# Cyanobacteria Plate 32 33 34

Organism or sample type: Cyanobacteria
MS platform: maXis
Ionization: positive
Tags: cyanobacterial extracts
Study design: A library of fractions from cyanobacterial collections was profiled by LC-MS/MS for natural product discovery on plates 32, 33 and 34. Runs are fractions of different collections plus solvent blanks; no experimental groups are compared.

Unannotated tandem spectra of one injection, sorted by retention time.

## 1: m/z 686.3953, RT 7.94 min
120.0795 = 432;
150.0626 = 420;
563.3453 = 690;
684.4341 = 486;
686.3969 = 10000

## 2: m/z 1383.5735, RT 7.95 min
111.0813 = 738;
152.0728 = 447;
275.1745 = 1232;
284.1471 = 670;
315.1950 = 1321;
353.1706 = 1395;
354.1669 = 928;
390.1241 = 596;
416.2532 = 643;
418.1213 = 1787;
420.1229 = 535;
462.2628 = 1063;
463.2451 = 961;
464.2557 = 501;
480.2613 = 576;
567.2629 = 562;
609.2686 = 5015;
610.2695 = 1279;
610.3403 = 515;
611.2737 = 528;
627.3380 = 10000;
628.3419 = 3677;
629.3459 = 948;
659.3113 = 643;
664.2985 = 1747;
692.2902 = 8418;
693.2908 = 3135;
694.2891 = 1875;
923.3237 = 427;
1081.4131 = 569;
1375.5760 = 487;
1383.5782 = 3352

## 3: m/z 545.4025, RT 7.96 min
203.1483 = 504;
527.3532 = 231;
545.4035 = 10000

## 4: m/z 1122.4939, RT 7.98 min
275.1747 = 599;
284.1485 = 1830;
353.1725 = 593;
354.1716 = 671;
436.1824 = 698;
469.2321 = 748;
474.1617 = 576;
484.2447 = 770;
510.2582 = 610;
531.2874 = 643;
580.2687 = 687;
583.2333 = 687;
584.2327 = 693;
593.2517 = 1353;
598.2492 = 593;
609.2686 = 2472;
610.2702 = 1198;
611.2836 = 765;
626.2383 = 2483;
631.2562 = 1053;
632.2607 = 643;
639.3080 = 754;
649.3201 = 5332;
650.3209 = 1769;
651.3190 = 1003;
681.2884 = 4014;
682.2949 = 2007;
714.2750 = 2954;
715.2798 = 3005;
716.2770 = 1180;
747.2474 = 698;
1100.5115 = 665;
1101.5179 = 587;
1102.5253 = 854;
1103.5029 = 881;
1122.4938 = 10000

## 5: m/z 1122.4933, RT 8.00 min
169.1676 = 476;
398.1674 = 449;
462.2592 = 422;
463.2539 = 495;
484.2383 = 737;
503.2623 = 465;
504.2654 = 411;
531.2810 = 707;
564.2704 = 707;
593.2548 = 925;
607.3206 = 1044;
608.2651 = 530;
609.2670 = 1863;
610.2679 = 549;
621.3113 = 595;
626.2404 = 1260;
627.3353 = 530;
628.2368 = 611;
631.2448 = 607;
639.2490 = 538;
649.3184 = 3882;
650.3226 = 1940;
651.3248 = 860;
659.3073 = 826;
660.3194 = 434;
681.2891 = 1913;
682.2980 = 1064;
683.2963 = 587;
714.2726 = 2332;
715.2767 = 2908;
716.2781 = 811;
717.2758 = 488;
1100.5089 = 453;
1101.5134 = 922;
1102.5182 = 1387;
1122.4939 = 10000

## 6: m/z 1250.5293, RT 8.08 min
625.2672 = 10000;
626.2681 = 4324;
627.2708 = 1047

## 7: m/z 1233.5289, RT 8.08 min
581.2756 = 332;
607.2528 = 1420;
608.2588 = 388;
609.2708 = 4180;
610.2743 = 1469;
611.2783 = 471;
625.2662 = 10000;
626.2676 = 3784;
627.2700 = 967

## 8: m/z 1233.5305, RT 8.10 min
538.2554 = 581;
605.2338 = 392;
606.2394 = 301;
607.2559 = 745;
609.2715 = 3879;
610.2728 = 1533;
611.2791 = 685;
625.2656 = 10000;
626.2703 = 5127;
627.2679 = 861;
628.2772 = 331

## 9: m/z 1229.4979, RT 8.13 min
538.2546 = 512;
603.2290 = 313;
605.2401 = 3049;
606.2473 = 1044;
607.2526 = 589;
608.2574 = 515;
609.2702 = 2412;
610.2776 = 817;
611.2816 = 348;
621.2369 = 657;
622.2351 = 397;
624.2585 = 421;
625.2668 = 10000;
626.2692 = 3462;
627.2236 = 594;
627.2725 = 743;
628.2682 = 383

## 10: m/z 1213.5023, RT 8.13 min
529.2214 = 449;
603.2217 = 574;
604.2327 = 396;
605.2388 = 10000;
606.2433 = 5293;
607.2493 = 2488;
608.2550 = 359;
609.2712 = 8301;
610.2728 = 3474;
611.2747 = 991;
625.2657 = 1139;
626.2668 = 605

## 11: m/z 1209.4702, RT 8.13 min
603.2241 = 1309;
604.2288 = 471;
605.2398 = 10000;
606.2434 = 4600;
607.2469 = 1230;
609.2717 = 3120;
610.2754 = 1113;
625.2641 = 688

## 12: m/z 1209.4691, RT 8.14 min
529.2270 = 309;
603.2218 = 2129;
604.2249 = 944;
605.2392 = 10000;
606.2412 = 3601;
607.2458 = 1421;
608.2474 = 498;
609.2692 = 3198;
610.2728 = 1159;
625.2666 = 483

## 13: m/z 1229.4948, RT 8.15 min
538.2617 = 723;
567.2445 = 557;
603.2186 = 664;
605.2365 = 3704;
606.2401 = 2141;
606.3419 = 318;
607.2469 = 1151;
609.2706 = 2590;
610.2680 = 1519;
611.2731 = 312;
621.2356 = 1777;
622.2341 = 918;
623.2413 = 810;
624.2557 = 431;
625.2650 = 10000;
626.2686 = 4099;
627.2268 = 478;
627.2681 = 711;
628.2267 = 332

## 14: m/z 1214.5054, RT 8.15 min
502.2269 = 309;
603.2257 = 575;
604.2288 = 429;
605.2379 = 7798;
606.2395 = 4912;
607.2475 = 1062;
608.2501 = 500;
609.2696 = 10000;
610.2721 = 3621;
611.2725 = 778;
612.2737 = 323;
625.2643 = 1022;
626.2729 = 440

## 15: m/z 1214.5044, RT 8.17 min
527.2155 = 350;
591.2518 = 374;
593.2485 = 453;
603.2219 = 795;
604.2220 = 626;
605.2394 = 6470;
606.2388 = 3118;
607.2478 = 1729;
608.2490 = 505;
609.2692 = 10000;
609.3514 = 1089;
610.2726 = 4653;
611.2792 = 1140;
612.2817 = 318;
625.1978 = 332;
625.2621 = 1641;
626.2734 = 603;
1209.4890 = 444

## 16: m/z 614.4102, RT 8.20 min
105.0707 = 515;
209.1287 = 455;
224.1042 = 772;
323.1676 = 422;
478.2264 = 488;
500.2786 = 429;
517.2452 = 508;
523.2546 = 567;
533.2432 = 950;
551.2474 = 488;
552.2601 = 943;
560.2433 = 805;
561.2455 = 930;
579.2537 = 726;
593.2625 = 1260;
594.2573 = 679;
610.2751 = 1629;
611.2738 = 10000;
611.7713 = 739;
612.2815 = 4394;
612.4111 = 713;
614.4084 = 4795

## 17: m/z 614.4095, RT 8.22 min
240.1512 = 352;
461.2178 = 481;
477.2231 = 732;
478.2250 = 982;
479.2305 = 339;
486.2346 = 445;
487.2381 = 573;
491.2352 = 676;
501.2155 = 383;
503.2337 = 373;
517.2510 = 514;
523.2560 = 702;
532.2392 = 506;
533.2440 = 1064;
534.2455 = 435;
551.2543 = 499;
552.2645 = 692;
561.2374 = 864;
579.2474 = 537;
592.2607 = 419;
593.2632 = 1188;
594.2702 = 491;
610.2687 = 951;
611.2751 = 10000;
611.3798 = 406;
612.2750 = 2715;
614.4094 = 1350

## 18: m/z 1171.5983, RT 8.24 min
105.0704 = 325;
186.1292 = 731;
203.1557 = 1261;
245.1346 = 483;
277.1572 = 322;
353.1680 = 690;
417.3253 = 315;
419.1226 = 439;
479.3109 = 928;
504.2186 = 325;
513.2975 = 637;
565.2786 = 1962;
566.2828 = 1545;
567.2625 = 681;
591.2543 = 687;
592.2591 = 469;
605.2355 = 406;
609.2695 = 10000;
610.2729 = 3794;
611.2766 = 898;
625.2601 = 409;
627.3372 = 751;
631.2543 = 623;
632.2382 = 439;
659.3089 = 543;
691.2632 = 392;
692.2738 = 305;
969.4536 = 305;
1169.6544 = 385;
1171.6052 = 1632

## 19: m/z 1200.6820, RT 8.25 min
589.3467 = 372;
591.2617 = 482;
593.2753 = 360;
609.2709 = 10000;
609.3829 = 325;
610.2759 = 3147;
610.3524 = 313;
611.2778 = 1066;
612.2729 = 321;
631.2462 = 819

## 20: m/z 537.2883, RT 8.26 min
431.2306 = 511;
433.2314 = 648;
434.2379 = 519;
445.2376 = 930;
446.2404 = 670;
447.2575 = 670;
455.3503 = 475;
461.2687 = 2068;
462.2680 = 973;
478.2318 = 468;
491.2404 = 1628;
492.2492 = 1289;
505.2587 = 1095;
506.2540 = 483;
535.2930 = 807;
537.2855 = 10000

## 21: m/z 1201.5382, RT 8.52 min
591.2643 = 937;
592.2631 = 336;
593.2768 = 10000;
594.2792 = 3931;
595.2817 = 1117;
609.2714 = 5068;
610.2739 = 1747;
611.2771 = 587

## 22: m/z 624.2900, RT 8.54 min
459.2182 = 1104;
460.2264 = 622;
476.2196 = 1080;
477.2262 = 637;
485.2342 = 1792;
486.2318 = 905;
487.2149 = 449;
489.2281 = 398;
492.2435 = 374;
500.2220 = 357;
503.2442 = 1621;
504.2440 = 540;
505.2386 = 475;
515.2449 = 1638;
516.2451 = 591;
519.2390 = 579;
521.2551 = 1731;
522.2577 = 579;
531.2402 = 4739;
532.2429 = 1693;
535.2317 = 593;
538.2529 = 369;
546.2614 = 410;
549.2509 = 6318;
550.2534 = 2419;
551.2584 = 482;
559.2341 = 3686;
560.2382 = 2060;
561.2421 = 511;
563.2709 = 381;
564.2802 = 347;
591.2617 = 2986;
592.2655 = 1678;
593.2695 = 451;
622.0309 = 697;
624.2918 = 10000

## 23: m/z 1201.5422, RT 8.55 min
591.2638 = 455;
592.2600 = 420;
593.2773 = 10000;
594.2803 = 4414;
595.2808 = 787;
609.2724 = 5747;
610.2745 = 2644;
611.2788 = 671

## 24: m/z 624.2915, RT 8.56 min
459.2212 = 910;
460.2256 = 777;
476.2225 = 921;
477.2329 = 669;
485.2336 = 2138;
486.2100 = 1038;
487.2069 = 839;
487.2378 = 655;
503.2470 = 1074;
504.2517 = 784;
505.2293 = 443;
514.2308 = 626;
515.2478 = 2275;
516.2507 = 1157;
521.2524 = 1581;
522.2567 = 513;
531.2412 = 4313;
532.2445 = 1970;
533.2474 = 637;
535.2383 = 516;
538.2562 = 441;
541.2240 = 455;
545.2576 = 513;
549.2509 = 8780;
550.2542 = 2584;
551.2579 = 900;
559.2347 = 4240;
560.2352 = 2420;
561.2441 = 446;
563.2672 = 597;
565.2465 = 478;
573.2491 = 416;
591.2630 = 3101;
592.2662 = 1148;
593.2662 = 425;
624.2911 = 10000

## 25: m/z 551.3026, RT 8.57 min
169.1664 = 594;
434.2355 = 497;
435.2585 = 606;
445.2403 = 1127;
461.2722 = 1292;
462.2693 = 1006;
491.2477 = 933;
492.2474 = 679;
493.2553 = 660;
505.2574 = 812;
506.2613 = 497;
507.2767 = 479;
508.2814 = 921;
521.2957 = 424;
549.2673 = 764;
551.3060 = 10000

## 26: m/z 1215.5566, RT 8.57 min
407.8893 = 496;
532.2703 = 455;
591.2625 = 992;
592.2670 = 410;
593.1454 = 337;
593.2777 = 10000;
594.2806 = 3870;
595.2792 = 1753;
609.2714 = 1506;
610.2740 = 1243;
619.2081 = 437;
623.2884 = 2986;
624.2879 = 906;
625.2855 = 533

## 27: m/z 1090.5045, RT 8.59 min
163.0727 = 880;
484.2417 = 707;
492.3750 = 674;
564.2545 = 543;
591.2580 = 691;
593.2777 = 3406;
598.2222 = 699;
609.2728 = 625;
623.2840 = 1151;
624.2841 = 781;
625.2726 = 551;
626.2432 = 1316;
627.3428 = 724;
637.2704 = 732;
639.2842 = 592;
649.3201 = 1875;
681.2900 = 2229;
682.3032 = 1217;
714.2706 = 666;
715.2800 = 1710;
716.2753 = 666;
717.2935 = 872;
1069.5170 = 518;
1090.5060 = 10000

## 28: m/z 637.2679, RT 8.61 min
477.2235 = 323;
491.2468 = 3066;
492.2505 = 1046;
493.2488 = 310;
501.2281 = 1091;
502.2323 = 594;
503.2108 = 355;
505.2597 = 486;
506.2688 = 339;
535.2339 = 921;
536.2374 = 609;
537.2431 = 378;
550.2584 = 9185;
551.2616 = 2498;
552.2644 = 975;
563.2318 = 912;
564.2303 = 389;
637.2689 = 10000

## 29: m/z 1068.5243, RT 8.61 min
111.0823 = 1096;
133.1062 = 874;
142.0864 = 1188;
170.0810 = 2708;
174.1243 = 2357;
188.0932 = 1951;
203.1512 = 1169;
213.1628 = 1459;
230.1537 = 1281;
245.1396 = 825;
275.1761 = 1766;
277.1090 = 1089;
284.1510 = 4136;
285.1545 = 1151;
301.1657 = 1230;
315.1913 = 1718;
353.1698 = 4023;
354.1730 = 1114;
354.2111 = 991;
385.1410 = 1016;
409.2034 = 812;
418.1160 = 812;
451.0998 = 825;
462.2662 = 1016;
480.2721 = 1151;
504.2167 = 1028;
593.2831 = 1329;
599.3420 = 843;
627.3368 = 3064;
628.3516 = 1120;
659.3112 = 1938;
660.3161 = 800;
661.3283 = 1052;
664.2966 = 806;
692.2913 = 1218;
1068.5261 = 10000

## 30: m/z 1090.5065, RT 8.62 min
170.0815 = 353;
353.1631 = 301;
381.1468 = 383;
454.1411 = 242;
469.2190 = 281;
480.2849 = 314;
494.2608 = 272;
504.2869 = 334;
530.2269 = 380;
565.2734 = 242;
591.2719 = 242;
593.2723 = 1005;
594.2708 = 393;
607.3164 = 543;
609.2731 = 265;
623.2816 = 209;
626.2434 = 560;
627.3455 = 288;
637.2671 = 991;
639.2664 = 327;
649.3191 = 1139;
650.3240 = 776;
651.3341 = 403;
681.2977 = 2333;
682.2900 = 370;
683.2996 = 445;
714.2794 = 890;
715.2785 = 1047;
716.2830 = 536;
717.2764 = 589;
747.2535 = 226;
1068.5187 = 281;
1069.5261 = 619;
1070.5297 = 527;
1071.5173 = 298;
1090.5049 = 10000

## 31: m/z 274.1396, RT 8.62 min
195.0939 = 833;
201.0954 = 485;
203.1077 = 1355;
208.0988 = 1014;
209.1059 = 1809;
210.1103 = 522;
215.1030 = 659;
216.1166 = 2014;
217.1228 = 1105;
218.1329 = 1423;
223.1234 = 1151;
224.1230 = 674;
231.1358 = 522;
232.1296 = 1431;
238.1293 = 2180;
244.1354 = 621;
253.1333 = 10000;
272.1522 = 492

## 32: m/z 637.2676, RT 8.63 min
491.2442 = 2515;
492.2469 = 1079;
501.2284 = 903;
502.2335 = 510;
503.2084 = 266;
505.2587 = 286;
506.2656 = 278;
535.2337 = 522;
536.2361 = 311;
550.2585 = 7305;
551.2624 = 2549;
552.2660 = 562;
563.2292 = 779;
564.2359 = 365;
637.2665 = 10000

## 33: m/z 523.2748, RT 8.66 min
239.1539 = 155;
393.2077 = 163;
407.2236 = 577;
408.2272 = 197;
421.2040 = 1556;
421.2396 = 591;
422.2072 = 460;
422.2443 = 358;
435.2209 = 4905;
436.2234 = 1942;
437.2258 = 202;
448.2246 = 183;
449.2354 = 809;
450.2435 = 3450;
451.2459 = 1208;
452.2482 = 159;
461.2357 = 149;
462.2393 = 164;
463.2481 = 207;
464.2552 = 166;
465.2305 = 252;
466.2349 = 217;
477.2659 = 646;
478.2669 = 339;
479.2471 = 312;
480.2513 = 296;
494.2686 = 453;
495.2766 = 1957;
496.2801 = 530;
505.2613 = 171;
523.2745 = 10000

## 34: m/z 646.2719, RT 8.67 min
133.0642 = 446;
181.0919 = 446;
203.1506 = 560;
215.1168 = 673;
224.1147 = 680;
301.2110 = 553;
327.1599 = 730;
347.1895 = 461;
493.2576 = 694;
508.1884 = 510;
510.2405 = 730;
511.2103 = 524;
513.2246 = 850;
522.1953 = 659;
523.2107 = 1629;
524.2181 = 857;
527.1936 = 631;
536.2319 = 694;
537.2286 = 10000;
538.2299 = 5450;
539.2330 = 1694;
540.2053 = 595;
542.2106 = 503;
553.2241 = 1070;
554.2232 = 999;
581.2121 = 1191;
582.2179 = 652;
613.2513 = 1566;
614.2372 = 560;
615.2403 = 532;
625.4399 = 538;
643.2320 = 532;
643.4493 = 744;
643.5530 = 482;
644.4969 = 475;
646.2722 = 9759

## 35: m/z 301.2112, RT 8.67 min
103.0739 = 501;
123.1150 = 771;
135.1162 = 556;
151.1464 = 763;
239.2401 = 1033;
240.2394 = 3062;
251.1215 = 540;
257.2476 = 4119;
258.2508 = 10000;
259.2557 = 1526;
276.2631 = 2664;
277.2637 = 580;
301.2119 = 5786

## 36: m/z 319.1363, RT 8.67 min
222.0991 = 468;
222.1206 = 643;
223.1046 = 893;
224.1155 = 458;
230.0913 = 581;
230.1138 = 591;
236.0933 = 1366;
237.1154 = 1172;
243.1029 = 1479;
246.1258 = 978;
250.1094 = 576;
251.1183 = 10000;
252.1158 = 1545;
258.1264 = 1111;
259.1141 = 444;
267.1332 = 1541;
273.1069 = 775;
274.1422 = 3601;
275.1407 = 855;
280.1192 = 1025;
303.1216 = 562

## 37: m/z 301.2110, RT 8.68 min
103.0753 = 539;
109.0989 = 959;
239.2329 = 984;
240.2404 = 2140;
251.1172 = 616;
257.2469 = 3022;
258.2503 = 10000;
259.2549 = 1849;
275.2555 = 779;
276.2613 = 2346;
299.1458 = 539;
301.2102 = 6929

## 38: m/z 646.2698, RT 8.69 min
167.0785 = 436;
168.0469 = 520;
287.1637 = 393;
301.2070 = 659;
328.1899 = 399;
345.2692 = 702;
493.2608 = 466;
508.1800 = 387;
519.2134 = 381;
522.1988 = 672;
536.2094 = 454;
537.2230 = 10000;
538.2281 = 2603;
539.2361 = 696;
539.7933 = 575;
540.2302 = 387;
541.2294 = 557;
547.3197 = 593;
553.2103 = 405;
581.2043 = 430;
585.4248 = 399;
613.2419 = 1749;
625.4312 = 696;
643.2483 = 466;
644.2391 = 866;
644.4579 = 642;
646.2711 = 5657

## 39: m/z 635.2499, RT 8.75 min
166.0681 = 323;
473.2270 = 493;
476.2245 = 396;
477.2350 = 433;
485.1929 = 547;
488.2160 = 734;
489.2257 = 503;
490.2276 = 858;
491.2422 = 2234;
492.2434 = 721;
493.2592 = 363;
499.2111 = 2715;
500.2187 = 3660;
501.2253 = 2688;
502.2268 = 632;
503.2437 = 1154;
504.2496 = 2277;
505.2534 = 1221;
516.2189 = 497;
517.2138 = 410;
521.2088 = 378;
529.1923 = 289;
531.2339 = 373;
533.2223 = 517;
534.2171 = 373;
535.2332 = 575;
536.2428 = 303;
548.2408 = 5171;
549.2460 = 1757;
550.2573 = 5850;
551.2612 = 2661;
552.2621 = 497;
561.2448 = 403;
563.2290 = 943;
564.2368 = 391;
635.2500 = 10000

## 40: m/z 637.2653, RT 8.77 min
445.2335 = 737;
471.1759 = 571;
472.2185 = 571;
473.2288 = 454;
476.2212 = 513;
477.2249 = 664;
488.2219 = 464;
489.2270 = 926;
490.2369 = 471;
491.2435 = 3235;
492.2437 = 1555;
494.2638 = 430;
499.2146 = 2289;
500.2186 = 3926;
501.2265 = 2908;
502.2310 = 743;
503.2435 = 2419;
504.2489 = 1958;
505.2555 = 960;
506.2695 = 688;
533.2183 = 544;
534.2278 = 558;
535.2303 = 819;
536.2316 = 454;
548.2406 = 4199;
549.2454 = 1621;
550.2566 = 9819;
551.2603 = 3909;
551.3214 = 482;
552.2662 = 1545;
563.2285 = 802;
564.2354 = 592;
565.2416 = 523;
635.2492 = 9316;
635.4656 = 578;
637.2667 = 10000
